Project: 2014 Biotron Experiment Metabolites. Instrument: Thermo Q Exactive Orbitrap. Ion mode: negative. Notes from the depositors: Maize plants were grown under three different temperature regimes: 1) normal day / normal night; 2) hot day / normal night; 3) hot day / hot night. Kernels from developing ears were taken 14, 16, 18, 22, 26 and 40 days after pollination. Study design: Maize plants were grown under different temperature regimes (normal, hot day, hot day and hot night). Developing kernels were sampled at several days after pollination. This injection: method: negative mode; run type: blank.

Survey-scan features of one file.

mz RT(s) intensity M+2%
162.9083 291 1.9e4 -
342.8718 291 2.5e4 -
386.8575 292 2.7e4 -
236.9294 292 2.3e4 -
158.8930 292 2.1e4 -
188.8876 292 1.7e4 -
365.8850 292 2.2e4 -
118.9268 293 1.1e5 -
141.0192 293 2.0e4 -
102.9332 294 2.3e4 -
195.9244 294 1.7e4 -
100.9333 294 1.5e5 -
134.9935 294 1.6e4 -
136.9096 294 6.2e4 -
190.9135 294 2.8e4 -
85.0037 294 2.2e4 -
87.9248 294 1.8e4 -
334.8426 294 1.7e4 -
327.9056 295 1.9e4 -
259.9187 296 2.3e4 -
366.8614 296 1.9e4 -
96.0087 296 1.8e4 -
89.0101 296 1.8e4 -
100.9333 297 1.4e5 -
318.8697 297 2.4e4 -
297.9019 297 2.0e4 -
118.9268 297 1.1e5 -
228.9056 297 2.3e4 -
125.0243 298 2.0e4 -
92.9744 298 1.7e4 -
222.9195 298 4.1e4 -
99.9254 298 3.8e4 -
291.8833 298 1.9e4 -
100.9333 299 1.5e5 -
116.9147 299 1.6e4 -
114.9339 299 1.8e5 -
240.9103 299 4.1e4 -
396.8805 299 1.9e4 -
116.9420 299 1.6e4 -
176.9520 299 2.0e4 -
